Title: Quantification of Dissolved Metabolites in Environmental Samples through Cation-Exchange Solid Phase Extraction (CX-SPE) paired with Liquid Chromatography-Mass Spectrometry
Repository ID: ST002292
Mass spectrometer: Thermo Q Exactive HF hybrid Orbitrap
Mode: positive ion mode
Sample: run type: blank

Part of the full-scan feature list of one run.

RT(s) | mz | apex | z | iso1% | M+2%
134 | 202.087 | 1.5e5 | - | - | -
134 | 137.071 | 1.2e5 | - | - | -
135 | 124.076 | 5.9e5 | - | - | -
135 | 180.102 | 5.3e5 | - | - | -
135 | 156.102 | 2.8e5 | - | - | -
135 | 239.139 | 2.5e5 | - | - | -
135 | 211.144 | 2.4e5 | - | - | -
135 | 232.097 | 2.3e5 | - | - | -
135 | 206.082 | 2.1e5 | - | - | -
135 | 220.097 | 2.0e5 | - | - | -
135 | 172.097 | 1.8e5 | - | - | -
135 | 103.087 | 1.5e5 | - | - | -
135 | 187.144 | 1.4e5 | - | - | -
135 | 98.061 | 1.4e5 | - | - | -
135 | 188.071 | 1.2e5 | - | - | -
136 | 166.087 | 3.4e6 | 1 | 10 | -
136 | 151.097 | 2.6e6 | 1 | 6 | 2
136 | 152.071 | 2.5e6 | 1 | 9 | -
136 | 168.123 | 9.4e5 | - | - | -
136 | 174.055 | 8.9e5 | - | - | -
136 | 140.034 | 6.5e5 | - | - | -
136 | 246.113 | 6.0e5 | - | - | -
136 | 196.155 | 4.4e5 | - | - | -
136 | 110.061 | 4.4e5 | - | - | -
136 | 314.182 | 4.1e5 | - | - | -
136 | 228.123 | 4.0e5 | - | - | -
136 | 421.093 | 3.3e5 | 1 | 25 | -
136 | 199.108 | 2.5e5 | - | - | -
136 | 122.024 | 2.5e5 | - | - | -
136 | 89.060 | 2.3e5 | - | - | -
136 | 190.087 | 2.3e5 | - | - | -
136 | 363.238 | 1.9e5 | - | - | -
136 | 168.102 | 1.9e5 | - | - | -
136 | 191.071 | 1.8e5 | - | - | -
136 | 210.113 | 1.7e5 | - | - | -
136 | 186.113 | 1.6e5 | - | - | -
136 | 224.129 | 1.6e5 | - | - | -
136 | 154.087 | 1.6e5 | - | - | -
136 | 208.097 | 1.5e5 | - | - | -
136 | 194.081 | 1.5e5 | - | - | -
136 | 224.092 | 1.5e5 | - | - | -
136 | 196.097 | 1.4e5 | - | - | -
136 | 142.087 | 1.4e5 | - | - | -
136 | 218.082 | 1.3e5 | - | - | -
136 | 174.113 | 1.3e5 | - | - | -
136 | 246.171 | 1.3e5 | - | - | -
136 | 202.144 | 1.3e5 | - | - | -
136 | 214.144 | 1.2e5 | - | - | -
136 | 198.113 | 1.2e5 | - | - | -
136 | 127.087 | 1.2e5 | - | - | -
136 | 253.155 | 1.2e5 | - | - | -
136 | 176.071 | 1.2e5 | - | - | -
136 | 320.186 | 1.2e5 | - | - | -
136 | 141.102 | 1.2e5 | - | - | -
136 | 217.107 | 1.1e5 | - | - | -
137 | 124.087 | 2.9e6 | 1 | 6 | -
137 | 125.083 | 9.9e5 | - | - | -
137 | 144.102 | 6.1e5 | - | - | -
137 | 138.055 | 3.9e5 | - | - | -
137 | 456.148 | 2.6e5 | - | - | -
137 | 439.122 | 2.4e5 | 1 | 28 | -
137 | 197.129 | 2.2e5 | - | - | -
137 | 187.108 | 1.9e5 | - | - | -
137 | 380.174 | 1.6e5 | - | - | -
137 | 421.111 | 1.5e5 | - | - | -
137 | 135.097 | 1.5e5 | - | - | -
137 | 330.264 | 1.1e5 | - | - | -
138 | 171.113 | 2.1e6 | 1 | 9 | -
138 | 253.129 | 1.8e5 | - | - | -
139 | 170.118 | 3.5e5 | - | - | -
139 | 188.128 | 2.2e5 | - | - | -
139 | 246.182 | 1.6e5 | - | - | -
140 | 257.153 | 1.5e5 | - | - | -
141 | 95.061 | 3.4e6 | 1 | 6 | -
141 | 110.072 | 2.9e5 | - | - | -
141 | 212.033 | 1.1e5 | - | - | -
142 | 109.077 | 3.4e5 | - | - | -
142 | 118.087 | 2.4e5 | - | - | -
142 | 656.254 | 1.2e5 | 1 | 28 | -
143 | 445.166 | 8.4e5 | 1 | 17 | 8
143 | 225.208 | 1.8e5 | - | - | -
149 | 128.954 | 1.7e5 | - | - | -
153 | 172.076 | 1.9e6 | 1 | 12 | -
154 | 96.045 | 6.0e5 | 1 | 6 | -
156 | 202.180 | 4.3e5 | - | - | -
156 | 89.072 | 1.2e5 | - | - | -
157 | 60.058 | 2.7e5 | - | - | -
167 | 128.954 | 1.5e5 | - | - | -
167 | 116.107 | 1.2e5 | - | - | -
172 | 147.055 | 1.2e5 | - | - | -
173 | 144.982 | 1.5e6 | 1 | 5 | 44
173 | 233.915 | 2.4e5 | - | - | -
173 | 235.913 | 2.1e5 | - | - | -
173 | 164.007 | 1.9e5 | - | - | -
173 | 250.942 | 1.7e5 | - | - | -
174 | 411.990 | 6.1e5 | 1 | 6 | 43
174 | 429.017 | 5.0e5 | 1 | 8 | 50
174 | 162.009 | 3.8e5 | - | - | -
174 | 353.937 | 2.7e5 | - | - | -
174 | 252.940 | 1.9e5 | - | - | -
